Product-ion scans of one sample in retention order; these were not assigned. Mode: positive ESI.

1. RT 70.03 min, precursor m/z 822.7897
122.0514/0.37
173.1357/0.34
184.0731/1.00
252.0058/0.39
402.1920/0.39
434.2825/0.36
524.4735/0.33
549.4882/0.59
550.4944/0.60
551.4970/0.80
647.4172/0.50
651.9460/0.38
686.9984/0.35
728.6971/0.38

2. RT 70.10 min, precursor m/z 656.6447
199.1300/0.05
213.1111/0.26
214.1137/0.18
215.2409/0.11
342.3957/0.08
371.3777/0.07
372.3559/0.09
383.3145/0.10
439.4140/0.16
452.4706/0.08
453.4007/0.05
479.5676/0.14
480.5328/0.30
481.5009/1.00
482.1185/0.06
494.4709/0.05
495.5191/0.33
508.4877/0.05
509.7478/0.14
638.5314/0.40
639.5091/0.47
640.5867/0.16

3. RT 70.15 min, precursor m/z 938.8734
480.7001/0.13
521.6072/0.19
527.5463/0.15
639.8248/0.11
643.8608/0.10
646.7397/0.09
655.5987/0.14
679.4540/0.10
685.5172/0.11
687.6193/0.18
837.1530/0.17
840.8311/0.12
865.0901/0.09
880.0059/0.19
881.0757/0.18
896.9708/0.19
899.9370/0.12
906.4973/0.16
909.9752/0.17
920.2224/0.38
921.0123/1.00
921.8787/0.09

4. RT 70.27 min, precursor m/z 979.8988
649.5580/0.58
650.5708/0.99
651.6185/0.32
652.6165/0.09
672.8611/0.06
673.6127/0.19
674.5656/0.60
675.6390/0.17
693.5975/0.32
694.5548/1.00
695.6410/0.31
696.5237/0.08
962.1414/0.06

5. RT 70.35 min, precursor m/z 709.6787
264.2502/0.04
318.6703/0.01
325.0902/0.02
369.2631/0.02
395.2704/0.02
396.4585/0.02
447.5039/0.01
453.4938/0.03
454.3433/0.02
501.4133/0.01
530.5670/0.04
611.6547/0.03
612.6630/0.01
617.6594/0.01
633.7322/0.01
649.5000/0.01
663.5607/0.12
664.4791/1.00
665.5118/0.03
690.8605/0.03
691.7069/0.16
692.6437/0.06

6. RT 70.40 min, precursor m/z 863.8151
313.3552/0.50
325.2646/0.18
369.4525/0.25
395.3894/0.18
507.3696/0.24
515.4340/0.60
523.5414/0.32
525.4089/0.30
527.6923/0.17
550.6743/0.37
551.6790/1.00
579.4972/0.25
596.8159/0.18
599.9820/0.27
603.4189/0.22
607.6349/0.71
656.7304/0.43
751.8726/0.20
802.3708/0.22
822.6489/0.21
835.9017/0.34
845.8870/0.97

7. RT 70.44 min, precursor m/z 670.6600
227.2872/0.11
228.1644/0.17
255.2958/0.18
257.2345/0.15
283.2674/0.18
336.2341/0.17
385.4032/0.27
438.1414/0.13
452.5328/0.47
453.5378/0.33
459.2960/0.12
466.4825/0.19
467.7093/0.11
481.5598/0.78
483.4891/0.13
596.5937/0.12
611.4730/0.14
615.2383/0.24
617.4766/0.16
652.6202/0.69
653.6758/1.00
654.6355/0.19

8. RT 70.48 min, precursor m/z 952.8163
351.2673/0.08
603.4672/0.04
606.6227/0.05
607.5549/0.04
621.6733/0.04
623.5201/0.07
625.6173/1.00
626.6591/0.03
645.5886/0.27
646.3498/0.03
649.6028/0.37
669.4956/0.22
671.4933/0.92
672.4465/0.03
673.6703/0.10
675.7037/0.03
697.6117/0.17
892.3906/0.03
893.3401/0.04
924.4454/0.04
934.8970/0.07
935.7507/0.08

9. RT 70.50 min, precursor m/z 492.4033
185.0855/0.61
194.2453/0.44
311.3766/0.76
325.3128/0.41
333.2971/0.27
419.6717/0.34
422.5178/0.44
433.3831/1.00
437.2228/0.63
463.3289/0.73
474.3308/0.77
475.3127/0.38
476.1379/0.72

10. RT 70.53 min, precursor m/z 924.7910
311.2730/0.04
339.3743/0.05
575.5997/0.09
577.6630/0.29
578.6350/0.40
579.5807/0.39
601.6073/0.04
603.5396/0.24
623.5726/0.03
624.6671/0.04
625.5990/0.24
627.6857/0.04
650.8246/0.03
651.6415/0.16
653.8445/0.06
781.4735/0.02
783.6792/0.02
837.4442/0.02
889.9502/0.08
905.8750/0.03
907.7965/1.00
908.8361/0.04

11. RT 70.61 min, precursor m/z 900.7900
269.2439/0.02
270.2479/0.03
287.2502/0.04
288.2051/0.05
313.2589/0.02
314.3547/0.02
552.5812/0.03
553.5862/0.03
577.5651/0.27
578.6057/0.87
579.5651/0.90
580.3021/0.03
599.6151/0.04
600.5703/0.12
601.5781/0.15
625.5691/0.03
626.5809/0.10
627.5627/0.18
865.7328/0.07
882.7526/0.07
883.8213/1.00
884.4280/0.03

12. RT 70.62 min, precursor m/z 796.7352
170.1231/0.02
265.1236/0.02
425.9653/0.02
450.4842/0.02
461.2975/0.04
484.4522/0.02
523.5293/0.13
554.4990/0.02
595.6740/0.02
616.6267/0.25
633.5586/0.06
635.7467/0.02
655.6943/0.04
708.4231/0.02
753.7111/0.12
765.7451/0.02
777.9196/0.03
778.7224/0.02
779.8744/0.12
796.7329/1.00

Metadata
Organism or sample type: Mus musculus
Mass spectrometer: LTQ Orbitrap Velos
Sample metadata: treatment: wild-type West Nile virus; method: LC-MS/MS lipidomics, positive mode, C18 150 mm; strain: C57BL/6J; extract: MPLEx chloroform/methanol, lipid phase; material: brain cortex; time: 2 days
Project: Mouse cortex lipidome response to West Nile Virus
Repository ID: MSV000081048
